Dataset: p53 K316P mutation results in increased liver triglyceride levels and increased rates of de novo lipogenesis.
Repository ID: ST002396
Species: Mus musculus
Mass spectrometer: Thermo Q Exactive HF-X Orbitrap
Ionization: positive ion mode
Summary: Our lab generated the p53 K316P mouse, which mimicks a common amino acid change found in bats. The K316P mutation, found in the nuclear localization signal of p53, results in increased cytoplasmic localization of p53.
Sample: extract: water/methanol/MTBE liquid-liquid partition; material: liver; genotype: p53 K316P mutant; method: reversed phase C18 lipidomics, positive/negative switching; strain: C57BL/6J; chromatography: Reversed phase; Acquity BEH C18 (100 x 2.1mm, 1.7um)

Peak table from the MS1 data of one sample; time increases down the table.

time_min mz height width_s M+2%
12.63 1080.801 7.2e5 10 -
12.63 885.715 7.1e5 6 -
12.65 722.631 1.1e7 7 12
12.65 668.656 9.3e6 8 9
12.65 921.753 5.5e6 11 -
12.65 748.646 3.1e6 12 -
12.65 676.661 2.9e6 8 -
12.65 912.711 2.7e6 22 -
12.65 449.363 2.4e6 7 -
12.65 706.672 2.4e6 10 -
12.65 743.561 1.4e6 6 -
12.65 744.555 1.3e6 19 -
12.65 942.728 1.0e6 18 -
12.65 397.332 8.7e5 10 -
12.65 517.427 7.4e5 7 -
12.67 895.738 1.5e7 8 -
12.67 855.745 7.1e6 17 -
12.67 886.751 4.7e6 15 -
12.67 881.761 4.4e6 17 23
12.67 890.781 4.0e6 11 23
12.67 869.722 3.6e6 15 -
12.67 913.769 3.1e6 14 -
12.67 911.711 2.0e6 12 -
12.67 812.548 2.0e6 23 -
12.67 536.577 1.6e6 6 -
12.67 917.800 1.3e6 11 -
12.67 907.775 1.3e6 19 -
12.67 329.168 1.3e6 23 -
12.67 933.694 1.1e6 15 -
12.67 1467.995 9.3e5 11 -
12.67 940.791 7.8e5 8 -
12.70 600.609 2.5e7 6 -
12.70 1294.236 1.0e7 6 -
12.70 674.585 9.7e6 7 -
12.70 812.676 5.6e6 12 -
12.70 588.609 4.4e6 6 -
12.70 917.726 4.4e6 23 -
12.70 1014.756 3.9e6 6 -
12.70 891.707 3.9e6 14 -
12.70 642.639 3.0e6 6 -
12.70 723.736 2.9e6 6 -
12.70 817.634 2.6e6 8 -
12.70 737.751 2.5e6 4 -
12.70 250.253 2.4e6 6 -
12.70 969.696 2.2e6 11 -
12.70 613.483 2.2e6 11 -
12.70 910.752 1.5e6 19 -
12.70 907.681 1.1e6 25 -
12.70 619.311 1.0e6 18 -
12.70 565.521 8.9e5 14 -
12.70 515.410 7.6e5 14 -
12.70 837.549 6.7e5 12 -
12.70 666.641 6.5e5 7 -
12.72 607.567 2.5e7 7 12
12.72 760.647 1.8e7 7 14
12.72 620.708 1.3e7 7 -
12.72 647.560 1.1e7 8 12
12.72 765.603 1.1e7 6 -
12.72 813.686 7.4e6 14 -
12.72 862.694 6.1e6 22 -
12.72 633.583 4.7e6 11 -
12.72 791.616 3.6e6 21 -
12.72 834.604 2.5e6 15 -
12.72 781.576 2.4e6 6 -
12.72 635.654 1.9e6 7 -
12.72 743.620 1.6e6 6 -
12.72 694.637 1.2e6 10 -
12.72 789.617 1.0e6 12 -
12.72 932.787 1.0e6 10 -
12.72 740.523 8.8e5 22 -
12.72 626.523 8.8e5 10 -
12.74 872.712 1.5e7 8 17
12.74 631.565 7.9e6 7 -
12.74 964.741 7.7e6 12 -
12.74 605.550 7.5e6 10 -
12.74 919.680 7.2e6 12 -
12.74 591.572 6.3e6 8 -
12.74 808.704 6.1e6 7 16
12.74 341.306 5.5e6 10 -
12.74 648.632 4.5e6 10 -
12.74 339.290 4.3e6 10 -
12.74 646.651 2.7e6 8 -
12.74 698.667 2.3e6 7 -
12.74 798.664 2.3e6 7 -
12.74 642.605 2.2e6 10 -
12.74 826.716 2.1e6 8 -
12.74 824.679 1.9e6 8 -
12.74 688.624 1.5e6 7 -
12.74 803.618 1.3e6 7 -
12.74 906.772 1.3e6 21 -
12.74 663.535 1.2e6 7 -
12.74 1354.356 1.1e6 6 -
12.74 985.672 1.0e6 8 -
12.76 914.725 2.6e7 19 -
12.76 936.767 5.0e6 14 -
12.76 628.538 4.7e6 36 -
12.76 647.633 4.5e6 7 -
12.76 789.658 4.5e6 6 -
12.76 643.605 4.2e6 7 -
12.76 467.411 4.0e6 8 -
